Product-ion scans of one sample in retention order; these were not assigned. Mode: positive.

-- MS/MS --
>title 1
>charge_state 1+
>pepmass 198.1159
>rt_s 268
ProductMz, rel_int
79.056, 13
81.071, 20
91.056, 34
93.071, 18
95.087, 19
96.046, 14
96.082, 102
106.067, 20
110.062, 181
110.098, 18
120.083, 13
123.083, 11
124.078, 1000
138.093, 224
149.062, 12
151.963, 12
152.055, 31
166.089, 92
170.121, 15
180.051, 17
180.105, 18
198.115, 398

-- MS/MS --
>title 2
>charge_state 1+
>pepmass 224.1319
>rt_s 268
ProductMz, rel_int
53.040, 26
58.066, 144
59.050, 21
60.082, 99
73.066, 52
79.055, 224
91.056, 178
93.071, 733
95.051, 39
103.056, 26
105.046, 61
113.966, 46
119.051, 65
121.067, 262
131.976, 21
141.960, 37
155.977, 37
159.972, 33
165.057, 364
177.959, 28
200.976, 59
224.131, 1000

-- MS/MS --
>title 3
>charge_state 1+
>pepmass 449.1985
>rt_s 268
ProductMz, rel_int
55.019, 42
72.082, 41
73.029, 39
81.071, 28
86.098, 51
96.082, 29
101.025, 64
120.082, 66
124.078, 129
162.094, 150
174.094, 40
180.104, 128
188.074, 28
188.110, 47
206.084, 64
216.105, 424
228.105, 31
244.100, 156
262.111, 204
290.107, 159
303.175, 27
308.117, 1000

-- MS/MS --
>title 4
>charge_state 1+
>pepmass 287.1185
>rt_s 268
ProductMz, rel_int
103.056, 21
121.067, 13
130.067, 51
157.078, 456
175.089, 1000
184.090, 66
186.105, 57
202.101, 15
212.085, 13
230.096, 410
230.119, 21
255.091, 203
257.107, 56
273.102, 132
287.117, 31

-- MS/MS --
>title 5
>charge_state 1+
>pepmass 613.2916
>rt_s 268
ProductMz, rel_int
70.066, 619
81.071, 112
86.098, 266
105.071, 110
126.024, 704
141.104, 199
157.103, 108
159.119, 131
169.100, 223
199.151, 116
208.067, 151
209.136, 163
213.166, 117
227.183, 109
270.148, 119
319.248, 192
337.258, 369
462.273, 1000
480.284, 617
496.319, 107
498.295, 394
516.307, 142

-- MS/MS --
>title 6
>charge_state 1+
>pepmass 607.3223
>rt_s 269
ProductMz, rel_int
70.066, 58
72.082, 26
86.098, 48
110.073, 35
120.083, 29
136.078, 149
162.093, 24
163.855, 21
164.073, 205
180.105, 47
211.127, 64
225.142, 39
269.132, 42
283.147, 24
343.170, 1000
344.176, 19
464.223, 54
466.241, 40
467.252, 23
481.055, 19
589.312, 38
607.321, 438

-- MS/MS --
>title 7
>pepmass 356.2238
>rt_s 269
ProductMz, rel_int
55.055, 69
69.071, 17
70.066, 326
72.082, 1000
86.098, 28
110.062, 13
114.093, 30
116.072, 891
124.077, 72
125.086, 45
210.115, 27
213.163, 28
215.143, 16
234.152, 11
241.158, 56
338.165, 35

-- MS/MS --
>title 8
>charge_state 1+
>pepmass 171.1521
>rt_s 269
ProductMz, rel_int
55.055, 250
69.071, 61
69.976, 25
72.046, 788
83.087, 260
86.098, 32
89.072, 763
93.071, 54
100.114, 51
107.087, 47
111.082, 114
125.098, 63
148.979, 85
171.152, 1000

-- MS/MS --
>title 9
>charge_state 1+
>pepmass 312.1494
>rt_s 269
ProductMz, rel_int
55.019, 17
67.055, 23
79.055, 42
81.058, 22
81.071, 32
93.071, 41
96.082, 95
110.062, 79
110.098, 21
124.078, 1000
125.086, 28
126.093, 41
138.093, 213
166.088, 197
194.120, 22
206.120, 46
234.116, 69
248.132, 39
252.130, 22
276.127, 70
294.138, 224
312.149, 337

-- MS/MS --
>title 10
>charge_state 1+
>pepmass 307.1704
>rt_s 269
ProductMz, rel_int
68.051, 24
70.066, 27
79.055, 23
81.059, 31
81.071, 41
95.086, 45
96.082, 119
107.051, 26
110.098, 21
122.062, 35
124.078, 753
126.093, 87
136.078, 555
138.093, 409
152.073, 85
164.073, 1000
166.088, 274
182.084, 336
184.099, 159
225.219, 24
289.157, 38
307.168, 27

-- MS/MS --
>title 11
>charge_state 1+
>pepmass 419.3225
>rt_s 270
ProductMz, rel_int
53.003, 23
57.071, 463
71.087, 1000
85.102, 576
107.991, 28
110.083, 28
121.030, 53
124.078, 87
126.024, 33
127.150, 73
144.083, 30
149.025, 881
167.036, 33
182.825, 48
192.122, 31
209.866, 34
210.115, 131
224.056, 34
267.123, 30
295.165, 49
396.191, 33

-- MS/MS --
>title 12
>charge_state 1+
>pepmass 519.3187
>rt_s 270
ProductMz, rel_int
81.071, 89
93.071, 93
95.087, 133
107.087, 91
109.103, 82
119.087, 87
121.103, 97
126.024, 656
133.103, 77
145.103, 108
147.119, 85
159.119, 139
161.135, 101
185.135, 75
199.151, 76
281.230, 151
305.231, 98
323.241, 237
341.253, 94
448.258, 249
466.269, 1000
484.279, 157

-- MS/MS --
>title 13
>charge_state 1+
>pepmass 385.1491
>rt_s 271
ProductMz, rel_int
81.071, 14
96.082, 24
120.083, 57
121.090, 29
124.078, 270
134.099, 23
136.114, 21
138.093, 74
162.094, 14
180.105, 1000
232.101, 10
243.152, 12
303.175, 337

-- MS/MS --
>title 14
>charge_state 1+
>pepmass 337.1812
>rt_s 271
ProductMz, rel_int
55.055, 19
67.055, 16
81.071, 18
89.043, 15
91.055, 22
96.082, 36
97.066, 13
101.061, 13
122.062, 21
123.083, 20
124.078, 225
126.024, 14
136.078, 534
138.094, 15
160.889, 10
164.073, 1000
182.084, 822
184.101, 11
196.100, 41
214.111, 44

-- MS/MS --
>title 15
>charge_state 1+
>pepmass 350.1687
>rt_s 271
ProductMz, rel_int
57.035, 24
67.055, 78
81.071, 529
93.071, 15
95.087, 43
107.087, 18
108.013, 25
121.103, 16
123.119, 1000
126.024, 110
136.078, 16
151.114, 125
161.134, 16
169.125, 41
179.146, 16
187.136, 132
207.141, 41
225.152, 368
226.041, 20
245.132, 21
287.144, 25
332.156, 24

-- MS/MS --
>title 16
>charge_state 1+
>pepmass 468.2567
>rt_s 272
ProductMz, rel_int
108.082, 19
120.082, 23
121.091, 46
164.073, 29
166.088, 13
180.104, 24
197.110, 18
211.126, 172
212.134, 90
224.133, 18
225.141, 108
226.150, 26
256.124, 15
269.132, 91
270.140, 90
271.148, 113
283.149, 53
285.164, 463
329.154, 16
343.170, 190
344.178, 1000
468.256, 819

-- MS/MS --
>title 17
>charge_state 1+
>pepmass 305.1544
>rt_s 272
ProductMz, rel_int
55.055, 63
83.087, 64
120.082, 90
121.091, 76
122.062, 79
124.078, 102
126.093, 69
136.078, 187
138.093, 178
164.074, 97
180.105, 1000
189.141, 47
200.110, 263
202.113, 53
214.125, 66
217.137, 203
228.105, 67
242.121, 81
245.132, 813
259.148, 44
287.143, 878
305.155, 302

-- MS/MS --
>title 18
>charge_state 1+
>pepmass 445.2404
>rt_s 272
ProductMz, rel_int
55.055, 14
72.082, 680
73.066, 11
89.109, 18
114.093, 21
122.038, 22
137.062, 1000
151.078, 16
179.073, 147
249.163, 35
250.147, 564
267.174, 441
445.239, 423

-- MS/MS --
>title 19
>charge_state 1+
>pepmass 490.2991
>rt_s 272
ProductMz, rel_int
55.055, 16
72.082, 723
89.109, 29
114.093, 21
122.038, 12
137.062, 1000
151.078, 10
179.073, 161
249.163, 38
250.147, 718
267.174, 389
445.239, 992

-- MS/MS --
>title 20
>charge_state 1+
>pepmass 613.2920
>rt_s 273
ProductMz, rel_int
70.066, 111
86.098, 107
95.087, 90
107.087, 108
126.024, 716
133.103, 88
145.103, 83
157.103, 105
159.119, 132
185.134, 87
199.151, 93
208.067, 117
209.136, 145
211.152, 101
213.167, 114
227.147, 147
319.247, 154
337.257, 324
462.274, 1000
480.285, 616
498.296, 315
516.305, 85

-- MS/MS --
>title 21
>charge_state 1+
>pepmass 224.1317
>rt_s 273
ProductMz, rel_int
53.040, 22
58.066, 132
59.050, 17
60.082, 80
73.066, 101
77.040, 27
79.055, 207
91.055, 199
93.071, 658
95.050, 48
97.970, 17
103.056, 18
105.046, 42
113.965, 59
119.051, 112
121.067, 253
155.977, 38
159.971, 32
165.057, 325
177.959, 29
200.976, 38
224.131, 1000

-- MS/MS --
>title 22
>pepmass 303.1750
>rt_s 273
ProductMz, rel_int
68.051, 19
79.055, 27
81.071, 30
96.082, 46
110.098, 33
120.083, 89
121.090, 56
122.062, 25
124.078, 305
134.098, 26
136.114, 20
138.093, 100
162.093, 31
180.105, 1000
189.106, 18
201.142, 20
229.136, 138
243.115, 16
257.105, 22
257.132, 426
285.127, 73
303.174, 80

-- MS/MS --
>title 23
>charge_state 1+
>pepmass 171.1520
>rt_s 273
ProductMz, rel_int
54.944, 30
55.055, 289
70.950, 33
72.045, 1000
73.048, 28
79.055, 37
83.087, 344
84.046, 36
89.072, 947
89.941, 42
93.071, 51
100.113, 42
107.087, 57
111.082, 100
125.098, 70
148.979, 73
154.853, 37
154.996, 35
171.152, 983

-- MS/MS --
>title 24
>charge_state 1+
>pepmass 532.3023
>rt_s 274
ProductMz, rel_int
55.055, 131
81.071, 117
93.071, 96
95.087, 165
107.087, 100
108.013, 93
119.088, 78
126.024, 1000
133.103, 86
145.104, 80
147.119, 79
157.104, 124
185.135, 80
197.135, 87
208.066, 302
209.135, 87
211.151, 127
335.242, 388
353.252, 192
460.260, 289
478.270, 498
496.283, 269

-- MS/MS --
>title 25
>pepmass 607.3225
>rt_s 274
ProductMz, rel_int
86.098, 109
120.083, 75
152.073, 114
164.073, 70
211.126, 86
269.133, 86
270.139, 78
271.147, 267
299.143, 180
330.161, 99
331.170, 247
333.188, 68
343.170, 217
346.196, 151
358.157, 307
359.165, 1000
464.225, 193
465.234, 140
482.235, 559
483.244, 128
589.311, 362
607.322, 236

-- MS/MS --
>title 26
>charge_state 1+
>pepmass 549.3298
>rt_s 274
ProductMz, rel_int
81.071, 94
86.098, 91
93.072, 111
95.087, 164
107.087, 121
126.024, 1000
131.087, 110
143.088, 105
145.103, 167
157.104, 124
183.120, 112
185.135, 105
208.067, 209
211.152, 137
237.168, 91
317.230, 104
335.242, 349
353.252, 147
460.259, 393
478.271, 775
496.280, 931
514.287, 145

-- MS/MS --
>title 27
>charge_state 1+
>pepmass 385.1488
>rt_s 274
ProductMz, rel_int
58.057, 11
70.066, 12
81.071, 16
84.082, 16
96.082, 26
120.083, 46
121.091, 32
124.078, 267
134.097, 19
136.114, 15
138.093, 66
162.094, 22
164.072, 18
180.105, 1000
303.175, 332

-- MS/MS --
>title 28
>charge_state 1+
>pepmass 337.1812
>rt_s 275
ProductMz, rel_int
79.055, 16
96.082, 32
124.078, 220
136.078, 492
164.073, 1000
182.084, 895

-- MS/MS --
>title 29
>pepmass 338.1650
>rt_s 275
ProductMz, rel_int
68.051, 16
79.055, 33
81.058, 37
81.071, 27
83.050, 17
96.082, 85
106.066, 17
110.062, 85
123.083, 20
124.078, 795
125.086, 266
129.057, 17
136.078, 594
137.081, 325
140.109, 38
164.073, 1000
165.077, 700
166.089, 42
182.084, 858
183.087, 610
210.116, 181
338.164, 353

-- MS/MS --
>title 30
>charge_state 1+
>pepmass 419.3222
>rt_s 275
ProductMz, rel_int
57.071, 590
71.087, 1000
85.103, 482
95.062, 39
99.110, 30
121.031, 34
127.150, 109
127.839, 33
140.060, 35
149.026, 861
253.105, 42
301.108, 51
305.992, 33
347.115, 40
349.041, 31

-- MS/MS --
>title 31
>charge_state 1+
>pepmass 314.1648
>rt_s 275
ProductMz, rel_int
55.019, 31
55.055, 401
67.055, 28
73.029, 30
81.071, 35
83.087, 583
95.087, 23
105.071, 33
110.062, 28
126.093, 1000
137.970, 26
194.120, 39
196.136, 54
208.136, 34
224.132, 33
236.131, 130
250.149, 32
268.101, 102
278.142, 92
296.156, 127

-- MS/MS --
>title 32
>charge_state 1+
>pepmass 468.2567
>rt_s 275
ProductMz, rel_int
110.072, 21
120.082, 33
121.090, 32
136.077, 24
164.073, 46
166.089, 15
180.104, 24
182.084, 43
197.110, 33
211.126, 147
212.134, 79
225.142, 99
226.150, 32
269.132, 85
270.140, 94
271.147, 104
283.148, 49
285.164, 420
329.155, 16
343.170, 177
344.178, 1000
468.256, 625

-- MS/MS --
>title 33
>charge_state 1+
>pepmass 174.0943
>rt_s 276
ProductMz, rel_int
57.892, 17
69.071, 27
86.098, 170
87.101, 67
91.056, 32
117.059, 40
118.067, 51
128.110, 19
132.104, 21
133.107, 20
145.055, 30
146.062, 899
174.094, 1000

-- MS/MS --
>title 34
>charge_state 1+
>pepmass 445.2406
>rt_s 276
ProductMz, rel_int
55.055, 12
72.082, 699
89.109, 19
114.093, 17
122.038, 15
137.062, 1000
151.078, 17
179.073, 165
249.163, 35
250.147, 562
267.174, 401
445.240, 353

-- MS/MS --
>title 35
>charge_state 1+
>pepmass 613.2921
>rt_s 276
ProductMz, rel_int
95.087, 75
105.072, 113
107.087, 111
119.087, 114
126.024, 705
131.088, 74
133.103, 84
145.103, 95
157.103, 107
159.119, 122
185.135, 86
199.151, 151
208.067, 94
209.136, 146
213.167, 81
227.147, 128
319.246, 150
337.258, 308
462.274, 1000
480.285, 564
498.295, 280
516.307, 93

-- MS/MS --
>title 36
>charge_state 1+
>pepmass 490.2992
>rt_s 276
ProductMz, rel_int
72.082, 670
78.871, 21
86.098, 38
99.980, 23
120.927, 26
137.062, 925
179.072, 149
249.164, 44
250.147, 626
267.174, 359
383.664, 28
425.363, 30
445.240, 1000
466.564, 27

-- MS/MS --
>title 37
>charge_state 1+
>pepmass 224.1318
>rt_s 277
ProductMz, rel_int
53.040, 30
58.066, 173
60.082, 88
73.066, 56
79.055, 258
91.056, 201
93.071, 799
95.050, 53
103.056, 32
105.046, 46
113.965, 64
119.051, 91
121.067, 289
131.976, 35
155.977, 48
156.985, 21
159.971, 28
165.057, 423
177.958, 22
200.975, 49
205.755, 20
224.131, 1000

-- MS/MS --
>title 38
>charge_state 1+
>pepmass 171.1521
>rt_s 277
ProductMz, rel_int
50.984, 30
55.055, 283
72.045, 985
72.082, 33
82.945, 30
82.967, 30
83.087, 303
89.072, 956
93.071, 43
97.102, 38
100.114, 67
111.082, 91
125.963, 43
130.969, 45
133.857, 40
148.979, 116
171.152, 1000

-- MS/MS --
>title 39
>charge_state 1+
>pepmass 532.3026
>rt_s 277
ProductMz, rel_int
55.055, 88
93.071, 84
95.087, 112
105.071, 70
107.087, 73
108.013, 70
126.024, 1000
131.087, 95
143.088, 80
145.103, 73
155.088, 80
157.104, 113
159.119, 75
208.067, 279
211.152, 139
317.232, 73
335.242, 489
353.252, 193
460.258, 329
478.269, 514
496.278, 206
514.289, 91

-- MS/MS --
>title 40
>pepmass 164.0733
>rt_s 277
ProductMz, rel_int
53.040, 18
65.017, 16
88.938, 18
91.056, 130
93.071, 34
105.047, 20
106.140, 19
108.082, 48
118.067, 36
119.051, 63
122.062, 24
126.057, 29
135.180, 19
136.078, 1000
140.072, 27
164.073, 274

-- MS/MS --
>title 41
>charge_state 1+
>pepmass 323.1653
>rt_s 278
ProductMz, rel_int
55.019, 24
67.055, 21
69.071, 15
79.055, 27
81.071, 24
93.071, 23
95.087, 34
96.082, 57
108.082, 74
124.078, 386
136.078, 513
138.094, 23
164.073, 1000
166.088, 25
168.104, 45
180.104, 49
182.084, 854
184.132, 21
253.166, 19
253.196, 20
279.244, 22
306.059, 18

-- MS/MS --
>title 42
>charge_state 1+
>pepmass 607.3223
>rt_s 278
ProductMz, rel_int
110.062, 49
152.073, 99
164.073, 53
211.126, 51
226.113, 52
253.137, 50
269.132, 55
271.148, 211
299.143, 133
330.162, 60
331.170, 194
333.188, 96
346.196, 176
348.211, 54
358.157, 242
359.165, 1000
464.224, 165
465.233, 84
482.235, 432
483.243, 146
589.310, 262
607.323, 91

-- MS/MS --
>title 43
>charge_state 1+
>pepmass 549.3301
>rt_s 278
ProductMz, rel_int
55.055, 89
93.071, 105
95.087, 105
107.087, 65
108.013, 78
119.087, 95
126.024, 1000
133.103, 68
145.103, 69
157.104, 115
159.119, 72
161.134, 66
183.120, 73
208.067, 274
211.151, 119
335.241, 413
353.252, 97
460.259, 342
478.269, 548
496.281, 473
514.290, 233
532.302, 199

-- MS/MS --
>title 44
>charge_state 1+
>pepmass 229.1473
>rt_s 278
ProductMz, rel_int
55.055, 122
57.035, 232
67.055, 1000
70.066, 111
79.055, 125
81.071, 343
83.087, 105
91.056, 151
93.071, 90
95.087, 94
105.071, 85
107.087, 105
109.066, 161
109.103, 820
119.087, 159
123.119, 191
147.119, 286
157.104, 92
165.130, 105
173.120, 292
175.114, 121
229.146, 833

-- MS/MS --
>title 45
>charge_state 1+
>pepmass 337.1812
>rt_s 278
ProductMz, rel_int
79.055, 11
81.071, 12
93.072, 12
96.082, 39
110.073, 11
122.062, 14
124.078, 223
136.078, 498
164.073, 1000
182.084, 823
196.100, 39
214.113, 11
231.062, 33
319.172, 10

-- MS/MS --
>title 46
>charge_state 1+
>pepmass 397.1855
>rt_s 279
ProductMz, rel_int
59.050, 73
120.083, 26
122.062, 21
133.054, 18
137.086, 27
147.070, 29
148.078, 165
150.094, 42
162.094, 30
163.102, 25
164.073, 17
164.109, 24
176.110, 116
188.110, 61
190.125, 17
191.133, 12
192.105, 22
192.141, 145
201.118, 19
204.105, 21
216.142, 130
234.152, 1000

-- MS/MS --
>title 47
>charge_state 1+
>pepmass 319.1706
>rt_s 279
ProductMz, rel_int
106.067, 144
107.075, 26
120.083, 32
124.078, 67
126.093, 20
132.083, 49
134.062, 141
135.070, 57
136.078, 33
148.078, 1000
149.086, 38
166.089, 832
176.073, 67
194.084, 414
231.152, 27
256.100, 22
259.148, 25
273.163, 235
291.174, 42
301.159, 184
302.107, 20
319.170, 58

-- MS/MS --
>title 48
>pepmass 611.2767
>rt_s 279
ProductMz, rel_int
81.071, 62
95.087, 61
105.072, 68
107.087, 60
119.087, 84
123.082, 67
126.024, 544
133.103, 77
147.119, 64
208.066, 67
211.151, 71
225.167, 71
229.162, 76
243.178, 101
335.242, 148
353.252, 180
460.260, 70
468.254, 89
478.269, 1000
496.280, 236
514.292, 109
593.341, 70

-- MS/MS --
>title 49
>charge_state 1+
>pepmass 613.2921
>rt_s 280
ProductMz, rel_int
95.087, 113
107.087, 118
119.087, 102
126.024, 778
133.103, 96
145.103, 110
157.104, 100
159.119, 142
185.135, 94
199.151, 155
208.067, 142
209.136, 168
211.151, 91
213.167, 115
227.146, 115
319.247, 143
337.257, 311
462.274, 1000
479.274, 95
480.283, 628
498.295, 296
516.305, 130

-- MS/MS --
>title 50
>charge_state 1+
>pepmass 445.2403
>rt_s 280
ProductMz, rel_int
55.055, 15
72.082, 654
81.071, 11
89.109, 20
114.093, 14
122.038, 21
137.062, 1000
145.031, 18
151.078, 12
177.058, 29
178.061, 23
179.073, 155
249.162, 36
250.147, 553
267.174, 429
268.177, 13
445.239, 426

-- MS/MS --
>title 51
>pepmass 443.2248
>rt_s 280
ProductMz, rel_int
61.012, 12
70.066, 32
72.082, 114
81.071, 12
86.098, 20
89.040, 55
95.087, 12
105.071, 11
115.088, 20
117.035, 226
133.034, 33
137.062, 113
145.031, 578
149.062, 84
165.093, 17
177.057, 1000
179.073, 19
250.148, 116
267.174, 373
293.154, 31
311.093, 17
443.223, 92

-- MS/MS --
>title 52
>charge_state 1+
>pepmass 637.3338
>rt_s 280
ProductMz, rel_int
106.067, 80
108.082, 16
120.083, 18
124.078, 60
126.093, 17
132.083, 36
134.062, 71
135.070, 50
136.078, 32
148.078, 1000
149.086, 35
150.094, 17
166.089, 822
176.073, 63
194.084, 429
231.152, 39
259.148, 36
273.163, 167
283.148, 17
291.174, 69
301.159, 299
319.170, 881

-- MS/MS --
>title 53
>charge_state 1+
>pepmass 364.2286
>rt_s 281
ProductMz, rel_int
106.067, 77
108.082, 17
120.082, 28
124.078, 53
132.083, 37
134.062, 94
135.070, 53
136.078, 27
138.093, 18
148.078, 1000
149.086, 40
150.093, 19
166.089, 863
176.073, 63
178.088, 19
194.084, 438
231.153, 32
259.148, 30
273.164, 162
291.174, 83
301.159, 351
319.170, 564

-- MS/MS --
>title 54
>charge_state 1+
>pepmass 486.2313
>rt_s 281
ProductMz, rel_int
108.046, 375
122.062, 80
124.078, 133
138.093, 591
140.073, 69
150.057, 64
164.073, 76
166.052, 43
168.068, 417
180.104, 42
182.084, 353
244.100, 42
271.111, 66
273.127, 66
285.126, 38
286.111, 59
289.122, 117
304.123, 47
317.154, 54
345.149, 499
349.144, 1000
361.145, 101

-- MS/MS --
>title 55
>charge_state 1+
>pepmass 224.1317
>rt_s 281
ProductMz, rel_int
56.943, 26
58.066, 135
60.082, 96
73.066, 32
79.055, 223
91.056, 167
93.071, 681
95.050, 63
103.055, 30
105.046, 39
108.082, 23
113.965, 51
119.051, 72
121.067, 247
136.078, 25
155.977, 55
159.971, 25
164.073, 407
165.057, 371
178.089, 56
200.975, 32
224.131, 1000

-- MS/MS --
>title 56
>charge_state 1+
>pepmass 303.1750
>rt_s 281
ProductMz, rel_int
79.055, 14
81.058, 17
81.071, 14
96.082, 70
106.067, 10
108.082, 11
110.098, 17
120.083, 100
121.090, 64
124.078, 309
134.098, 19
136.114, 19
138.093, 107
162.094, 22
180.105, 1000
229.137, 15
257.133, 23
303.174, 89

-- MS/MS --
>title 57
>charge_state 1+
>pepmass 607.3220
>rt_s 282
ProductMz, rel_int
110.062, 57
120.083, 47
152.073, 119
164.073, 46
180.105, 63
226.113, 49
253.137, 59
269.132, 52
271.148, 226
299.143, 144
331.170, 214
343.170, 52
346.196, 130
348.211, 59
358.158, 229
359.165, 1000
464.225, 126
465.232, 56
482.235, 338
483.243, 214
589.311, 241
607.323, 106

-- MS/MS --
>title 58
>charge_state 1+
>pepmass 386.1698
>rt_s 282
ProductMz, rel_int
55.055, 11
67.055, 26
79.056, 11
81.071, 31
109.066, 17
109.103, 36
119.087, 18
122.075, 15
124.078, 16
126.024, 73
137.098, 122
165.093, 1000
180.104, 38
181.108, 18
217.126, 11
234.083, 112
243.141, 20
261.152, 98
304.177, 12
386.167, 76

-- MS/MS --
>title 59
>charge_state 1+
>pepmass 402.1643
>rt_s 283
ProductMz, rel_int
55.055, 61
93.072, 61
126.024, 474
139.077, 90
151.078, 101
165.094, 173
174.107, 62
179.073, 88
187.115, 73
189.093, 214
189.130, 78
199.115, 68
203.109, 162
213.131, 83
215.110, 121
217.126, 209
231.142, 332
241.126, 154
259.136, 1000
276.138, 80
277.141, 75
384.153, 819

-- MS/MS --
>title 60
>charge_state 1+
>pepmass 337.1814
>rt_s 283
ProductMz, rel_int
69.071, 18
79.055, 28
81.071, 39
93.071, 19
95.051, 16
96.082, 51
99.045, 29
106.067, 17
109.103, 19
124.078, 225
125.025, 19
136.078, 525
139.114, 26
164.073, 1000
180.230, 16
182.084, 748
196.100, 34
214.111, 18
305.144, 22
310.096, 18

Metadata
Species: Mus musculus
Acquired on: Q Exactive
Study: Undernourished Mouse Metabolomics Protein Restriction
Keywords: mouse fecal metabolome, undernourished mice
